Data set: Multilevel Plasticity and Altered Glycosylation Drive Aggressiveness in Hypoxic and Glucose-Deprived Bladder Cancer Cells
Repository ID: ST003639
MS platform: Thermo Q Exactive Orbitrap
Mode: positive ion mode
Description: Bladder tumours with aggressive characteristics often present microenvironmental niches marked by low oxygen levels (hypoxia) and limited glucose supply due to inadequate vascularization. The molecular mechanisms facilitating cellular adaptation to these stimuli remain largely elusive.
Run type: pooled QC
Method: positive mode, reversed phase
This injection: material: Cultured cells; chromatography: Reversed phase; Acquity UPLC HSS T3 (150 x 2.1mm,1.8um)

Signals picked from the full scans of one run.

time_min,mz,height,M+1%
6.24,91.0548,6.9e4,-
6.26,129.0534,5.8e4,-
6.28,251.0000,2.5e5,-
6.28,333.1096,2.5e5,-
6.28,135.9797,2.2e5,-
6.28,295.1539,1.9e5,-
6.28,252.9972,1.7e5,-
6.28,350.9869,1.6e5,-
6.28,301.1618,1.1e5,-
6.28,98.9846,1.0e5,-
6.28,366.9610,1.0e5,-
6.28,364.9640,1.0e5,-
6.28,149.1173,7.1e4,-
6.28,498.4595,6.9e4,-
6.28,179.1431,6.6e4,-
6.30,348.9898,1.6e5,-
6.30,255.1952,9.9e4,-
6.30,148.1121,7.9e4,-
6.30,240.1804,6.7e4,-
6.30,134.0634,6.2e4,-
6.30,74.0330,6.1e4,-
6.30,219.1127,5.7e4,-
6.32,162.9736,1.1e5,-
6.32,166.0645,7.2e4,-
6.32,206.1175,6.9e4,-
6.32,179.9855,6.1e4,-
6.34,468.3083,9.5e4,-
6.34,102.9707,5.7e4,-
6.34,110.0165,5.7e4,-
6.34,373.8793,5.0e4,-
6.36,136.0642,2.4e5,-
6.36,83.5177,1.2e5,-
6.36,155.0418,1.2e5,-
6.36,103.0323,7.2e4,-
6.36,167.0705,6.8e4,-
6.36,318.1182,6.6e4,-
6.36,284.9480,6.5e4,-
6.36,216.1746,6.4e4,-
6.39,105.0339,7.4e4,-
6.39,138.0912,6.5e4,-
6.41,110.0235,2.5e5,-
6.41,123.0919,7.0e4,-
6.41,124.0760,6.9e4,-
6.41,125.9913,5.6e4,-
6.41,416.8495,5.2e4,-
6.43,99.0142,3.1e5,-
6.43,90.0090,2.0e5,-
6.43,301.1044,1.3e5,-
6.43,154.9401,9.5e4,-
6.43,123.0554,8.0e4,-
6.43,80.0253,7.4e4,-
6.43,145.9854,7.2e4,-
6.43,162.0995,6.3e4,-
6.45,171.0056,1.9e5,-
6.45,171.9594,1.0e5,-
6.45,295.9684,9.5e4,-
6.45,342.1909,9.1e4,-
6.45,109.0110,8.4e4,-
6.45,313.9607,6.0e4,-
6.47,81.0177,1.7e5,-
6.47,314.3051,1.6e5,-
6.47,165.0510,9.5e4,-
6.47,154.9849,8.7e4,-
6.47,98.0718,7.9e4,-
6.47,195.1743,7.3e4,-
6.49,120.5278,2.1e5,-
6.49,148.9771,1.2e5,-
6.49,204.0002,1.2e5,-
6.49,136.0286,9.5e4,-
6.49,118.0473,7.3e4,-
6.49,199.9989,5.7e4,-
6.53,99.0142,2.7e5,-
6.53,177.0911,7.3e4,-
6.53,321.8987,6.4e4,-
6.53,149.0598,6.0e4,-
6.56,178.0321,1.6e5,-
6.56,143.0107,6.3e4,-
6.58,100.0148,1.7e5,-
6.58,468.3082,1.7e5,-
6.58,107.0707,8.8e4,-
6.58,174.1852,6.0e4,-
6.60,235.0689,2.1e5,-
6.60,115.9578,7.3e4,-
6.60,77.9994,6.7e4,-
6.60,183.1380,6.6e4,-
6.60,211.1330,6.2e4,-
6.60,447.3468,5.5e4,-
6.62,514.3162,3.5e5,35
6.62,95.0444,3.1e5,-
6.62,238.1114,3.1e5,-
6.62,263.1603,2.8e5,-
6.62,103.0394,2.5e5,-
6.62,254.0837,2.1e5,-
6.62,384.0412,1.8e5,-
6.62,418.3888,1.5e5,-
6.62,386.3262,1.4e5,-
6.62,368.0695,1.3e5,-
6.62,293.1148,1.2e5,-
6.62,306.2425,1.2e5,-
6.62,206.1903,1.1e5,-
6.62,255.5820,1.1e5,-
6.62,446.2535,1.1e5,-
6.62,421.2189,8.7e4,-
6.62,499.1637,8.6e4,-
6.62,153.0545,5.4e4,-
6.64,286.3103,2.3e5,-
6.66,346.3315,1.4e5,-
6.66,210.5481,8.2e4,-
6.66,498.4596,7.1e4,-
6.68,472.3418,1.4e5,-
6.68,143.0491,7.6e4,-
6.68,205.1588,5.4e4,-
6.71,117.0913,7.0e4,-
6.71,154.9670,6.2e4,-
6.71,127.9540,5.5e4,-
6.73,448.3417,2.9e5,30
6.73,424.3419,2.3e5,40
6.73,281.0946,7.4e4,-
6.73,90.0749,7.3e4,-
6.73,134.0631,7.1e4,-
6.73,241.0682,6.2e4,-
6.73,190.1225,5.8e4,-
6.75,253.1799,6.7e4,-
6.75,123.0489,6.4e4,-
6.75,154.1227,6.2e4,-
6.77,198.1853,1.3e5,-
6.77,328.3209,8.7e4,-
6.77,258.8969,5.8e4,-
6.79,356.3520,2.7e5,-
6.79,340.3209,1.4e5,-
6.79,98.5158,1.1e5,-
6.79,149.0295,7.5e4,-
6.79,125.9911,6.7e4,-
6.79,266.6390,6.7e4,-
6.79,114.0958,6.2e4,-
6.79,102.0379,6.0e4,-
6.79,318.1181,5.9e4,-
6.81,96.9724,1.7e5,-
6.81,158.9861,1.0e5,-
6.81,112.0066,8.8e4,-
6.81,196.0040,7.9e4,-
6.81,124.0760,7.5e4,-
6.81,417.8461,7.5e4,-
6.81,269.9211,7.2e4,-
6.81,149.1173,7.1e4,-
6.81,400.3782,6.7e4,-
6.81,199.9989,6.4e4,-
6.83,90.0090,1.6e5,-
6.83,412.3417,1.3e5,-
6.83,136.0049,1.0e5,-
6.83,189.1103,7.2e4,-
6.83,145.9854,6.6e4,-
6.83,272.9197,6.6e4,-
6.83,138.0912,6.3e4,-
6.83,115.9577,6.1e4,-
6.83,99.0445,6.0e4,-
6.83,165.1274,5.1e4,-
6.86,136.0638,2.3e5,-
6.86,260.9242,8.1e4,-
6.86,164.1071,7.6e4,-
6.86,263.2004,7.6e4,-
6.86,114.1242,7.2e4,-
6.86,83.0395,6.8e4,-
6.86,357.3555,6.8e4,-
6.86,181.1587,6.5e4,-
6.86,192.0619,6.1e4,-
6.86,97.5343,5.2e4,-
6.88,263.1673,1.2e5,-
6.88,195.0199,7.5e4,-
6.88,166.0645,6.6e4,-
6.88,147.0916,5.4e4,-
6.90,239.9665,2.3e5,-
6.90,474.3574,2.1e5,-
6.90,111.0098,6.5e4,-
6.90,168.0103,5.7e4,-
6.90,127.0214,5.4e4,-
6.92,91.0281,3.2e5,-
6.92,137.9984,2.6e5,-
6.92,257.0993,1.1e5,-
6.92,205.1587,8.2e4,-
6.92,103.0323,6.7e4,-
6.92,166.9907,5.8e4,-
6.94,494.3237,1.6e5,-
6.94,192.9763,6.5e4,-
6.94,91.0250,6.1e4,-
6.96,191.1794,1.3e5,-
6.96,249.1832,1.3e5,-
6.96,149.1325,9.9e4,-
6.96,244.2270,7.8e4,-
6.96,165.0675,7.1e4,-
6.96,401.8739,7.0e4,-
6.96,109.9896,6.2e4,-
6.96,129.0536,4.8e4,-
6.98,136.0162,2.0e5,-
6.98,136.0383,1.4e5,-
6.98,219.1127,9.9e4,-
6.98,102.0069,7.6e4,-
6.98,170.1539,5.8e4,-
6.98,191.0227,5.6e4,-
7.00,311.9459,2.8e5,-
